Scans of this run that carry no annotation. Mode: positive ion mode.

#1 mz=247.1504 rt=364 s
[124.0590,100]
[148.0622,24]
[120.0540,24]
[154.0486,17]
[107.0308,12]
[165.0910,12]
[98.0275,6]
[70.0305,5]
[83.0266,4]

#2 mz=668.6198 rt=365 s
[283.2481,100]
[311.2820,82]
[312.2872,21]
[668.6190,20]
[284.2501,15]
[495.4496,5]
[309.2672,4]
[197.1087,3]

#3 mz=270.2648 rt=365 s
[270.2648,100]
[102.0606,14]
[88.0428,6]
[211.1269,5]

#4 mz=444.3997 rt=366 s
[311.2832,100]
[312.2855,22]
[325.2976,12]
[444.4027,7]
[313.2864,2]

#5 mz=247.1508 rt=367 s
[124.0591,100]
[154.0491,30]
[120.0516,24]
[148.0610,17]
[165.0920,12]
[153.0436,6]
[107.0315,6]
[98.0297,5]
[172.0918,5]
[125.0627,4]

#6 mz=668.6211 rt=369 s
[311.2832,100]
[283.2493,88]
[668.6198,29]
[312.2871,22]
[284.2554,21]
[495.4321,5]
[309.2673,3]

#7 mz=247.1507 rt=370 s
[124.0589,100]
[148.0619,37]
[154.0506,21]
[120.0533,19]
[103.0227,10]
[165.0902,10]
[83.0278,10]
[70.0302,7]
[107.0319,7]
[98.0285,5]

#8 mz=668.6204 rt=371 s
[283.2493,100]
[311.2823,95]
[312.2852,31]
[668.6190,28]
[284.2510,20]
[495.4427,5]

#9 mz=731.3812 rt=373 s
[731.3830,100]
[520.2943,7]
[715.3773,5]
[714.3729,5]
[644.0242,4]
[675.3264,4]
[658.3094,3]

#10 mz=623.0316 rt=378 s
[540.0037,100]
[623.0318,79]
[477.9854,40]
[558.0147,34]
[393.9631,26]
[455.9832,22]
[475.9891,21]
[413.9698,14]
[415.9659,13]
[331.9437,13]

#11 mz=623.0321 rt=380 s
[540.0037,100]
[623.0320,76]
[477.9842,43]
[558.0150,35]
[475.9891,25]
[393.9626,25]
[455.9825,23]
[413.9698,18]
[415.9666,15]
[331.9437,13]

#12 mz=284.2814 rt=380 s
[284.2807,100]
[102.0614,15]
[88.0420,13]
[116.0775,9]
[111.0502,3]
[134.0699,3]
[100.0450,3]
[135.0871,3]
[240.2511,3]
[74.0254,3]

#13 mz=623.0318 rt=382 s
[540.0040,100]
[623.0319,73]
[477.9849,39]
[558.0153,35]
[475.9894,25]
[393.9626,24]
[455.9822,21]
[413.9701,16]
[415.9645,15]
[331.9421,13]

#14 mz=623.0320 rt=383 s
[540.0045,100]
[623.0315,82]
[477.9853,41]
[558.0150,34]
[393.9633,26]
[475.9894,25]
[455.9828,23]
[415.9660,16]
[413.9692,16]
[331.9439,12]

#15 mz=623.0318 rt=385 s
[540.0038,100]
[623.0321,76]
[477.9849,42]
[558.0151,36]
[475.9893,25]
[393.9628,25]
[455.9827,21]
[413.9711,16]
[331.9441,16]
[415.9656,15]

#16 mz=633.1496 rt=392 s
[633.1493,100]
[357.0587,34]
[355.0616,19]
[286.9977,13]
[299.0498,11]
[225.0249,10]
[284.9959,8]
[356.0627,8]
[224.0454,8]
[285.9955,7]

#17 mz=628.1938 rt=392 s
[355.0610,100]
[299.0498,62]
[284.9962,41]
[356.0642,35]
[225.0259,33]
[359.0229,32]
[223.0438,32]
[625.0405,20]
[266.9846,14]
[371.0927,14]

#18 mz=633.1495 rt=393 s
[633.1492,100]
[357.0559,27]
[356.0600,20]
[299.0523,16]
[355.0570,15]
[223.0457,15]
[224.0473,12]
[301.0428,10]
[225.0419,10]
[300.0501,10]

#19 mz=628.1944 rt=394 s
[355.0602,100]
[299.0484,51]
[223.0453,48]
[356.0609,40]
[284.9952,37]
[225.0257,35]
[359.0196,21]
[357.0575,17]
[281.0358,15]
[371.0922,14]

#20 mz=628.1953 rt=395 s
[355.0601,100]
[284.9959,59]
[299.0493,57]
[356.0602,53]
[223.0448,50]
[225.0262,37]
[357.0591,28]
[359.0199,27]
[266.9851,16]
[300.0482,16]

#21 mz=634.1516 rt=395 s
[634.1496,100]
[356.0598,17]
[357.0579,16]
[300.0481,14]
[358.0599,13]
[355.0619,11]
[223.0436,9]
[225.0430,9]
[301.0459,9]
[224.0467,8]

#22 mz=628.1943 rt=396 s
[355.0602,100]
[223.0457,66]
[299.0499,57]
[284.9963,53]
[359.0192,39]
[356.0587,35]
[225.0260,33]
[357.0574,20]
[300.0512,19]
[281.0377,17]

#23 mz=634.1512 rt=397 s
[634.1519,100]
[358.0576,28]
[356.0617,17]
[302.0530,16]
[300.0519,16]
[299.0480,12]
[224.0479,12]
[286.9925,11]
[357.0586,9]
[359.0567,9]

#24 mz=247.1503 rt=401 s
[124.0588,100]
[148.0624,24]
[120.0523,13]
[165.0890,6]
[107.0312,5]
[154.0505,5]
[125.0630,5]
[83.0266,4]
[98.0281,3]
[70.0291,3]

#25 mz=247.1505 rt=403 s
[124.0590,100]
[148.0618,31]
[120.0525,11]
[107.0310,9]
[154.0505,8]
[98.0295,7]
[125.0603,5]
[165.0897,5]
[149.0587,4]

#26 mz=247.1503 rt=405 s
[124.0589,100]
[148.0615,23]
[107.0307,11]
[165.0904,10]
[120.0531,10]
[98.0275,7]
[154.0492,6]
[149.0674,4]
[125.0620,4]
[172.0901,4]

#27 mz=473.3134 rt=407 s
[361.1842,100]
[305.1170,62]
[249.0515,42]
[362.1881,36]
[251.0311,19]
[417.2492,15]
[307.1011,12]
[363.1645,11]
[250.0592,9]
[306.1211,8]

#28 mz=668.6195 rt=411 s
[283.2494,100]
[311.2827,91]
[668.6193,23]
[312.2862,22]
[284.2533,22]
[359.0143,6]
[167.0323,4]
[551.5008,3]
[495.4369,3]
[622.0309,3]

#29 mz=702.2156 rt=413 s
[355.0605,100]
[223.0456,56]
[359.0195,48]
[299.0492,46]
[356.0609,43]
[284.9962,34]
[357.0563,25]
[371.0919,19]
[225.0246,18]
[429.0808,18]

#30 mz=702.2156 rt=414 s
[355.0603,100]
[299.0493,56]
[359.0194,49]
[223.0451,48]
[284.9953,38]
[356.0601,37]
[225.0250,26]
[300.0503,21]
[371.0923,19]
[357.0580,19]

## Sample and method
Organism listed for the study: Skin microbe isolates
Acquired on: impact HD
This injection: medium: TSB; extract: SPE HLB, 100% MeOH elution; setting: human skin isolate; material: culture extract of skin isolate
Dataset: Human Skin Microbiome Isolates
Keywords: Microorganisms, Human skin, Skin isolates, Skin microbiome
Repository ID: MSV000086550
